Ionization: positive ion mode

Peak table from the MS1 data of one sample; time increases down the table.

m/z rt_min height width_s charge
103.054 0.85 3.9e3 4 -
283.024 0.86 1.3e4 5 -
317.998 0.86 1.2e4 4 1
250.057 0.86 6.4e3 5 -
211.107 0.86 5.0e3 3 -
499.075 0.86 4.0e3 3 -
485.053 0.86 3.8e3 4 -
220.026 0.86 8.5e3 5 -
254.112 0.86 6.8e3 2 -
189.125 0.86 4.5e3 3 -
134.117 0.87 6.3e3 18 -
349.987 0.87 6.0e3 5 -
232.129 0.87 4.0e3 3 -
279.092 0.89 6.8e3 34 -
351.123 0.89 5.3e3 2 -
189.007 0.90 1.3e4 3 -
344.060 0.90 7.0e3 5 -
360.025 0.90 5.2e3 4 -
322.076 0.91 8.2e3 6 -
347.149 0.91 6.0e3 3 1
301.145 0.91 5.5e3 3 1
275.094 0.91 5.3e3 4 -
233.046 0.91 4.5e3 2 -
319.153 0.91 4.3e3 3 -
272.960 0.91 4.2e3 3 -
432.239 0.91 4.2e3 2 -
200.077 0.91 4.0e3 3 -
205.066 0.91 3.9e3 3 -
220.023 0.95 7.0e3 5 -
118.123 0.95 3.7e3 4 -
233.115 0.96 1.8e4 2 -
219.135 0.96 1.3e4 3 -
175.109 0.96 4.8e3 2 -
129.102 0.96 3.8e3 3 -
260.199 0.97 1.9e4 3 1
265.113 0.98 5.1e3 4 -
292.083 0.98 5.0e3 4 -
200.076 0.99 8.8e3 4 1
385.127 0.99 8.5e3 6 1
229.118 0.99 7.9e3 3 -
331.173 0.99 6.7e3 3 1
488.195 0.99 6.0e3 3 1
462.198 0.99 5.9e3 3 -
232.029 0.99 5.5e3 4 -
268.020 0.99 5.1e3 3 -
286.030 0.99 3.9e3 5 -
323.125 0.99 3.7e3 4 -
399.110 0.99 1.6e4 3 -
275.090 0.99 1.2e4 4 -
234.065 0.99 1.2e4 4 -
360.181 0.99 1.0e4 4 1
364.139 0.99 8.4e3 3 1
454.216 0.99 7.8e3 3 -
416.261 0.99 5.9e3 2 1
317.115 0.99 5.8e3 4 -
516.188 0.99 5.1e3 4 1
301.645 0.99 4.3e3 3 -
302.151 0.99 4.0e3 3 -
286.026 0.99 4.0e3 3 -
300.007 1.00 8.5e3 6 -
385.667 1.00 4.1e3 2 -
623.257 1.00 3.8e3 3 1
403.106 1.00 4.0e3 4 -
652.106 1.01 4.5e3 5 1
198.941 1.02 1.4e4 1 -
88.023 1.02 1.1e4 1 -
280.097 1.02 8.1e3 1 -
231.910 1.02 7.7e3 2 -
91.055 1.02 7.2e3 2 -
151.036 1.02 5.7e3 25 -
432.553 1.02 5.5e3 2 -
297.921 1.02 4.3e3 2 -
216.952 1.02 3.8e3 1 -
651.105 1.03 1.8e4 5 -
327.056 1.03 1.1e4 6 -
635.136 1.03 7.7e3 5 1
359.042 1.03 5.0e3 6 -
345.030 1.03 2.1e4 4 2
484.116 1.03 1.3e4 4 1
337.042 1.03 6.9e3 4 2
318.068 1.03 6.0e3 3 2
355.073 1.03 4.1e3 4 -
298.570 1.04 4.0e3 3 -
130.050 1.04 4.0e3 5 -
264.144 1.05 4.3e3 6 2
127.051 1.07 7.6e3 3 -
261.057 1.08 3.9e3 4 -
236.070 1.09 1.6e4 4 -
375.224 1.10 5.5e3 5 1
271.154 1.12 9.7e3 8 -
241.156 1.13 6.4e3 25 -
311.124 1.15 9.3e3 5 -
251.065 1.16 9.6e3 5 -
485.196 1.16 1.1e4 7 1
276.143 1.17 4.6e3 6 -
288.204 1.20 1.5e4 4 1
255.000 1.20 4.3e3 24 -
274.965 1.22 3.9e3 8 -
268.103 1.24 9.6e3 4 -
136.062 1.24 7.9e3 7 -
